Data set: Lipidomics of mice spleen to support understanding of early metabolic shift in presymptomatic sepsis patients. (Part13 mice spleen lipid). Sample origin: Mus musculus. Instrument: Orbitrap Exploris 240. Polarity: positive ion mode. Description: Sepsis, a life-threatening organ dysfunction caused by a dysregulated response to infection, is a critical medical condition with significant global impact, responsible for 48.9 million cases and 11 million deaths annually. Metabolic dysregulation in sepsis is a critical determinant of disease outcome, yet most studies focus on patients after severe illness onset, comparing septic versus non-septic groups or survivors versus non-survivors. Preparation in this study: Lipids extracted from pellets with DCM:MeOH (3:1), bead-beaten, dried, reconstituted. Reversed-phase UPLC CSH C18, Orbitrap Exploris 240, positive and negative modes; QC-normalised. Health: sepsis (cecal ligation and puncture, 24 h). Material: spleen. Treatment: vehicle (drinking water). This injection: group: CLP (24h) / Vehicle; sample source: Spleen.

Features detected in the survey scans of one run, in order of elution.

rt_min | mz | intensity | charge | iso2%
1.57 | 654.332 | 2.0e6 | 1 | 8
1.57 | 637.305 | 5.8e5 | 1 | 7
1.57 | 333.300 | 2.8e5 | 1 | -
1.57 | 414.358 | 2.8e5 | 1 | -
1.57 | 373.081 | 2.2e5 | 1 | -
1.57 | 696.380 | 2.0e5 | 1 | -
1.59 | 710.395 | 1.1e6 | 1 | 9
1.59 | 682.363 | 7.2e5 | 1 | 9
1.59 | 710.443 | 2.8e5 | 1 | -
1.60 | 482.361 | 5.7e5 | 1 | -
1.60 | 711.112 | 2.3e5 | - | -
1.61 | 510.356 | 4.9e5 | 1 | -
1.61 | 275.258 | 2.0e5 | - | -
1.62 | 438.298 | 1.4e6 | 1 | 3
1.67 | 532.421 | 8.9e5 | 1 | 7
1.67 | 441.321 | 8.0e5 | 1 | -
1.67 | 508.376 | 7.6e5 | 1 | -
1.67 | 504.390 | 7.5e5 | 1 | 5
1.67 | 381.300 | 5.6e5 | 1 | -
1.67 | 481.314 | 5.5e5 | 1 | -
1.67 | 476.358 | 5.3e5 | 1 | -
1.67 | 518.405 | 2.6e5 | 1 | -
1.67 | 459.332 | 2.6e5 | 1 | -
1.69 | 219.174 | 2.7e5 | - | -
1.69 | 424.264 | 2.3e5 | 1 | -
1.70 | 464.314 | 5.8e5 | 1 | -
1.72 | 650.439 | 3.6e5 | 1 | 8
1.72 | 505.087 | 2.6e5 | 1 | 24
1.72 | 523.097 | 2.2e5 | 1 | 32
1.72 | 540.124 | 2.0e5 | 1 | 35
1.72 | 488.410 | 1.9e5 | 1 | -
1.73 | 345.279 | 6.2e5 | 1 | -
1.73 | 385.271 | 1.8e5 | 1 | -
1.74 | 420.332 | 2.9e5 | 1 | -
1.75 | 462.313 | 9.0e5 | 1 | -
1.75 | 389.224 | 3.4e5 | 1 | -
1.75 | 434.282 | 3.3e5 | 1 | -
1.75 | 333.161 | 1.9e5 | 1 | -
1.81 | 464.410 | 3.9e5 | 1 | -
1.82 | 369.200 | 5.8e5 | 1 | -
1.82 | 354.337 | 2.4e5 | 1 | -
1.82 | 312.362 | 2.4e5 | 1 | -
1.82 | 716.552 | 2.2e5 | 1 | -
1.83 | 521.118 | 2.2e5 | 1 | 27
1.84 | 300.290 | 5.5e5 | 1 | -
1.87 | 672.526 | 3.0e5 | 1 | -
1.88 | 523.097 | 6.5e5 | 1 | 28
1.89 | 568.156 | 2.3e5 | 1 | 26
1.90 | 540.161 | 3.5e5 | 1 | 30
1.91 | 470.215 | 9.6e5 | 1 | 45
1.91 | 628.499 | 4.6e5 | 1 | 8
1.92 | 427.303 | 8.7e5 | 1 | -
1.92 | 546.353 | 3.5e5 | 1 | -
1.92 | 842.584 | 2.2e5 | 1 | 18
1.92 | 530.384 | 2.1e5 | 1 | -
1.92 | 369.384 | 1.8e5 | 1 | -
1.93 | 387.311 | 6.7e5 | 1 | -
1.93 | 450.379 | 3.5e5 | - | -
1.93 | 422.348 | 1.9e5 | - | -
1.94 | 584.473 | 6.4e5 | 1 | -
1.94 | 798.557 | 2.8e5 | 1 | 16
1.95 | 314.342 | 3.7e5 | - | -
1.95 | 354.337 | 2.7e5 | - | -
1.97 | 369.200 | 4.9e5 | - | -
1.97 | 326.305 | 2.8e5 | - | -
1.99 | 224.128 | 9.8e5 | - | -
2.00 | 550.387 | 1.1e6 | - | -
2.00 | 268.978 | 7.4e5 | - | -
2.01 | 579.102 | 1.2e6 | - | -
2.02 | 227.022 | 1.9e6 | - | -
2.02 | 224.063 | 1.8e6 | - | -
2.02 | 248.059 | 1.7e6 | - | -
2.02 | 225.061 | 1.6e6 | - | -
2.02 | 581.188 | 1.1e6 | - | -
2.02 | 285.010 | 9.2e5 | - | -
2.02 | 600.221 | 6.9e5 | - | -
2.02 | 429.088 | 6.4e5 | - | -
2.02 | 267.000 | 5.8e5 | - | -
2.02 | 598.187 | 5.7e5 | - | -
2.02 | 207.033 | 4.9e5 | - | -
2.03 | 503.107 | 9.0e5 | - | -
2.03 | 504.108 | 6.2e5 | - | -
2.03 | 341.055 | 5.1e5 | - | -
2.03 | 227.451 | 4.0e5 | - | -
2.04 | 539.298 | 1.1e6 | - | -
2.05 | 523.324 | 1.9e6 | 1 | -
2.05 | 546.400 | 1.8e6 | 1 | -
2.05 | 560.416 | 8.0e5 | - | -
2.06 | 496.421 | 7.8e5 | - | -
2.06 | 222.112 | 3.2e5 | - | -
2.07 | 270.316 | 3.3e5 | - | -
2.07 | 667.479 | 3.3e5 | 2 | -
2.09 | 480.405 | 3.7e5 | 1 | -
2.09 | 432.280 | 2.3e5 | - | -
2.09 | 238.099 | 1.9e5 | - | -
2.09 | 568.156 | 1.9e5 | - | -
2.10 | 540.123 | 3.1e5 | 1 | -
2.10 | 523.097 | 3.0e5 | 1 | 40
2.11 | 452.395 | 5.9e5 | 1 | -
2.11 | 422.399 | 2.1e5 | - | -
